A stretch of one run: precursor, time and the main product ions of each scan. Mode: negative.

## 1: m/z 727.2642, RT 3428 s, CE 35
257.119 34
275.111 49
291.099 40
309.237 292
317.266 175
497.506 55
565.484 88
574.268 38
591.232 55
608.257 139
609.310 999
626.431 69
627.393 255
664.863 38
665.550 92
667.405 34
680.789 78
681.933 46
683.489 85
691.354 159
708.794 40
709.406 249

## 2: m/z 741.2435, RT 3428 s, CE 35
275.097 56
291.098 78
309.242 205
373.339 34
413.187 53
459.295 36
465.331 60
483.349 33
535.229 34
545.190 63
547.272 65
565.251 816
567.414 518
579.574 30
593.298 36
612.296 79
623.283 128
637.390 37
645.558 31
672.820 32
678.153 30
679.345 55
681.530 75
693.223 58
697.342 204
705.356 284
709.201 42
711.339 48
723.222 999

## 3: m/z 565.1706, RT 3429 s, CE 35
224.197 51
239.002 86
253.046 33
257.229 41
269.213 200
270.181 201
271.056 164
275.153 89
283.174 254
295.214 124
313.103 126
315.116 537
324.167 85
342.247 38
355.423 33
369.251 392
371.174 48
373.165 286
377.202 31
382.975 107
385.130 565
386.210 251
432.265 95
447.227 60
469.456 118
473.436 92
477.571 53
478.850 38
493.392 432
503.361 117
505.258 171
517.327 149
519.199 63
521.280 638
535.303 999
547.179 181

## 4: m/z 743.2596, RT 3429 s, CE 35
568.330 71
626.374 35
666.275 107
682.476 32
690.388 37
699.429 49
700.355 112
708.223 474
708.896 37
725.587 137
726.391 999

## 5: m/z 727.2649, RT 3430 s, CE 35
257.073 37
275.167 31
308.208 42
309.169 342
317.205 93
531.341 30
564.642 75
565.462 130
591.187 56
608.326 186
609.285 999
625.980 41
627.374 277
667.340 48
683.242 72
691.333 45
709.352 62

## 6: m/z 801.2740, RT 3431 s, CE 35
257.158 78
275.150 61
291.027 91
309.262 147
327.242 158
369.254 96
378.183 89
379.143 380
387.176 116
413.276 123
421.113 98
447.215 161
457.355 96
473.261 62
475.177 95
490.013 190
491.202 632
508.308 235
509.228 999
510.318 290
525.408 73
543.302 231
560.937 91
575.270 164
671.161 267
705.349 72
739.471 72
749.261 232
756.322 60
757.403 86
765.404 59
766.675 129
767.447 252
771.336 83
782.387 310
783.326 942

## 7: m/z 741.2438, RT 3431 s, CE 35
257.197 67
275.190 76
291.250 55
307.188 57
309.179 170
373.170 46
446.179 42
465.185 125
483.350 39
545.296 41
559.344 33
565.218 999
567.340 298
581.141 55
583.304 33
611.358 31
623.370 73
661.283 40
679.483 47
681.286 81
695.145 78
697.433 369
705.217 224
711.162 70
723.318 865

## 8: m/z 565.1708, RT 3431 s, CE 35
209.137 45
239.052 75
269.198 60
270.221 108
271.224 50
283.091 206
309.044 46
313.224 112
314.144 33
315.149 232
324.174 125
342.135 55
353.138 85
355.125 51
357.236 33
369.215 260
370.084 32
371.202 40
373.232 226
385.135 497
386.149 188
432.093 37
433.295 31
463.161 109
469.436 105
485.345 37
493.191 222
503.361 41
505.390 93
517.221 180
521.315 314
535.278 999
547.174 119

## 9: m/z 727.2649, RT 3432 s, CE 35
257.086 44
275.088 30
291.165 40
309.201 327
310.143 38
317.275 118
565.323 149
566.372 57
591.300 60
609.247 999
610.201 302
627.320 228
628.398 47
683.391 116
706.478 55
709.368 73

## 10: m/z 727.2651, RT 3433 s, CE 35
257.078 34
291.118 35
308.343 61
309.152 260
317.345 161
565.398 168
591.459 52
608.370 192
609.345 999
626.741 34
627.426 198
683.283 49
709.330 51

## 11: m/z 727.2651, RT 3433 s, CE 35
275.184 32
291.122 55
309.103 309
310.057 69
317.251 91
318.279 41
409.022 44
547.240 33
565.298 165
566.415 88
597.275 36
609.270 999
610.379 339
627.296 305
628.474 101
683.361 86
684.537 41
709.281 38
710.271 32

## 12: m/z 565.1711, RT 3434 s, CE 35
179.035 42
239.191 93
269.136 117
270.184 106
271.220 67
275.174 33
283.176 219
313.168 135
315.202 261
324.208 96
342.229 35
355.097 75
369.158 161
370.782 35
373.184 177
385.173 384
386.214 163
433.310 36
485.283 40
493.112 250
503.282 31
505.291 135
517.242 116
521.331 162
535.311 999
547.298 91

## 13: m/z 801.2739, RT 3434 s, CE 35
257.121 77
288.821 45
291.209 90
299.294 100
327.252 115
345.026 55
347.241 52
378.434 137
379.205 401
413.253 76
421.212 55
431.329 46
439.245 46
447.250 90
457.288 139
465.279 64
490.114 115
491.289 493
508.250 230
509.270 987
510.236 94
525.260 98
543.231 207
575.309 163
621.443 46
637.153 44
671.402 280
679.385 73
749.315 200
756.115 44
757.368 131
765.589 51
766.454 52
767.353 254
782.268 261
783.444 999

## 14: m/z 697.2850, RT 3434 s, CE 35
511.394 999
521.426 50
623.359 61
679.280 46

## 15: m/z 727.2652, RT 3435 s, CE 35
291.198 32
309.075 288
317.278 114
565.337 158
591.292 52
609.284 999
610.359 168
627.377 157
628.373 54
683.298 64
709.313 58

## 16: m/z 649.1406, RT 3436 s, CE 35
211.083 53
255.175 45
311.071 31
313.251 65
399.469 31
411.471 31
470.558 54
487.290 88
515.756 37
533.489 44
572.887 33
602.842 156
603.714 61
604.711 210
605.321 999
612.262 52
615.940 82
627.626 80
630.178 39
631.323 147

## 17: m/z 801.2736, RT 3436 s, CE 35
291.105 109
309.219 92
327.192 120
351.307 57
378.200 58
379.154 455
387.302 92
407.255 62
413.170 66
421.038 155
439.156 83
447.276 65
457.278 76
465.217 82
473.426 56
475.336 73
490.445 105
491.349 364
507.754 57
508.589 281
509.295 936
525.174 83
542.382 71
543.350 159
561.308 56
575.279 254
610.784 68
671.362 184
705.549 104
721.388 72
748.691 66
749.451 206
757.196 93
767.458 264
782.455 336
783.428 999

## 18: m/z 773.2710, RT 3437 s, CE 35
270.127 78
275.263 65
291.166 147
308.374 89
309.120 354
310.096 84
370.453 71
436.267 66
546.246 70
565.681 71
566.297 424
581.834 74
588.371 125
596.978 237
597.640 102
598.273 274
609.485 77
620.449 68
638.070 72
655.349 78
656.385 272
674.352 150
706.121 200
714.217 305
724.333 122
726.470 113
727.859 131
728.931 78
730.360 88
737.799 268
738.430 897
741.078 182
742.247 999
751.671 127
755.012 146
756.310 452

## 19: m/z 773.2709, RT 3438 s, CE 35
256.954 32
275.126 57
309.255 283
435.410 32
479.239 43
497.532 33
546.306 84
547.149 42
565.117 115
579.386 49
587.309 137
597.206 301
623.389 51
637.210 57
653.474 80
655.335 148
671.474 44
673.332 60
693.278 35
695.379 61
697.299 54
700.942 30
711.393 106
713.227 199
719.420 31
723.219 199
725.477 110
729.047 147
737.380 711
741.172 999
754.799 261
755.442 410

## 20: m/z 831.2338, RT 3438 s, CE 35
787.395 999
813.419 39

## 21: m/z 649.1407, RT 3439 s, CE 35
275.168 90
313.027 30
367.232 38
461.891 93
469.493 35
487.201 33
488.427 38
489.440 50
551.230 51
570.128 47
589.411 76
590.167 50
592.130 32
603.426 207
605.357 999
606.290 39
613.486 50
631.684 106
632.855 35
634.236 71

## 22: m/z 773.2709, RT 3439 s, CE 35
275.135 107
276.258 64
307.868 69
309.092 524
310.115 180
497.188 236
498.272 75
503.392 54
512.457 64
520.308 128
565.093 228
580.257 57
587.396 90
597.562 303
598.285 374
606.389 194
643.461 80
655.432 103
656.345 280
671.795 72
672.440 94
674.278 139
711.428 120
712.469 93
713.371 134
714.323 145
724.486 178
726.300 143
737.817 474
738.632 430
741.022 244
742.230 999
747.520 66
748.172 79
755.503 309
756.403 756

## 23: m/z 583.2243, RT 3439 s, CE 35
255.105 51
257.091 91
275.035 115
285.171 354
307.206 107
309.047 72
343.249 39
375.299 36
413.271 306
430.367 97
431.159 999
437.306 102
521.348 80
539.385 66
564.797 42
565.469 111

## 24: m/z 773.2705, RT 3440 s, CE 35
275.000 65
290.997 47
309.211 411
321.334 43
397.261 42
435.244 113
461.203 62
479.285 57
497.222 66
546.288 158
547.161 81
563.147 47
564.501 56
565.302 188
587.109 117
597.283 364
605.274 55
625.382 45
653.268 103
655.297 291
671.434 48
673.437 111
711.296 348
713.361 163
723.345 157
725.269 249
726.981 61
727.753 51
728.517 88
729.518 103
736.705 237
737.459 999
740.561 124
741.258 502
755.177 876
755.779 42

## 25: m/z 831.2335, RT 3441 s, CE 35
509.239 37
787.402 999

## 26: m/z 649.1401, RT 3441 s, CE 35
275.069 51
298.097 36
309.211 39
335.251 34
361.251 31
439.375 40
603.013 32
605.283 999
616.629 34
626.559 105
631.270 97
632.547 36

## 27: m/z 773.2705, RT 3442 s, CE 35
308.227 48
309.210 502
310.338 165
406.290 50
497.387 81
505.601 73
546.896 41
547.662 87
566.052 159
568.503 41
584.236 49
587.020 55
588.190 74
597.373 146
598.390 334
603.596 63
605.261 48
617.195 86
636.697 66
656.229 109
660.393 76
672.287 106
674.312 47
679.383 50
696.240 71
712.133 231
713.269 61
714.227 152
724.215 100
726.319 191
730.294 101
737.103 207
738.242 999
742.163 797
755.006 189
756.182 917

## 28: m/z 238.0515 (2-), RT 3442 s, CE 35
96.807 64
159.977 999

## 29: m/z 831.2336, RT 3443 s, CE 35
787.342 999
799.495 48
813.503 34

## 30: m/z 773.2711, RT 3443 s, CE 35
269.190 51
275.177 43
309.083 460
321.276 48
399.411 39
430.865 33
435.326 90
479.103 34
497.210 85
545.275 80
546.180 241
547.411 41
564.815 60
587.318 84
597.275 477
637.097 53
653.062 98
655.307 144
663.021 48
672.322 35
673.372 60
693.366 53
695.537 35
697.374 35
711.302 212
713.339 206
723.416 75
725.367 163
728.069 32
729.233 123
736.780 127
737.393 999
741.246 420
755.227 622

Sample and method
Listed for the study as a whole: Petroselinum crispum, blank sample
Acquired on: LTQ-FT (Thermo Fisher Scientific)
Run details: organism: Petroselinum crispum; tissue: root; treatment: cultivation shelf grown, 15N labeled; cultivar: Paramount
Project: LC-MS analysis of parsley
